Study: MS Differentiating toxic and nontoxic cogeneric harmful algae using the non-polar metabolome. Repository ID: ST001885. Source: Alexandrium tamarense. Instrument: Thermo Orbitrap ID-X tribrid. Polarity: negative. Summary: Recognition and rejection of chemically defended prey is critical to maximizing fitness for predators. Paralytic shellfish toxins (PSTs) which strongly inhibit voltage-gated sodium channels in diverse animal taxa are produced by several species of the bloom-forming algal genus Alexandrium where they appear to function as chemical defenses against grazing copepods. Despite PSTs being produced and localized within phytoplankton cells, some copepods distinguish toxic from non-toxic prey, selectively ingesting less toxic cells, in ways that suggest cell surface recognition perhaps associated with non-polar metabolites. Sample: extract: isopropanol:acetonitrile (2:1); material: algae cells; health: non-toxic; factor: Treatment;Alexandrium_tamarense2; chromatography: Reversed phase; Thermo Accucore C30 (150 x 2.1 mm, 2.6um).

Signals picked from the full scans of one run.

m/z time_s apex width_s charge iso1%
858.501 187 1.4e6 3 1 51
790.548 187 1.3e6 5 1 51
682.526 187 9.3e5 5 1 39
788.486 187 3.8e5 4 - -
173.436 187 3.6e5 7 - -
669.452 187 3.3e5 3 - -
953.494 187 2.5e5 2 1 52
568.466 187 2.1e5 10 - -
796.505 187 2.0e5 4 - -
795.506 187 1.9e5 3 - -
355.321 187 1.9e5 4 - -
662.446 187 5.4e5 4 - -
663.448 187 4.4e5 7 - -
896.517 187 3.4e5 2 1 62
1673.097 187 2.9e5 3 1 71
1254.777 187 1.7e5 2 - -
865.641 187 1.6e5 4 - -
853.511 188 1.3e6 4 1 55
839.564 188 8.0e5 7 - -
729.471 188 5.1e5 5 1 51
940.533 188 4.9e5 4 - -
866.579 189 1.3e6 4 1 65
741.471 189 1.2e6 5 1 40
593.406 189 1.1e6 3 1 37
813.483 189 1.1e6 5 1 48
574.414 189 5.6e5 4 1 41
550.494 189 2.9e5 10 - -
1031.596 189 2.9e5 4 1 55
796.462 189 2.1e5 2 - -
1055.596 189 4.4e5 4 1 87
673.468 189 3.9e5 10 - -
703.456 189 3.3e5 7 1 58
482.467 189 2.1e5 8 - -
293.176 189 2.0e5 4 - -
168.836 189 1.9e5 3 - -
647.453 189 1.7e5 4 - -
822.655 189 1.7e5 7 - -
777.589 189 1.7e5 6 - -
615.463 190 1.3e6 4 1 41
649.411 190 1.1e6 3 1 44
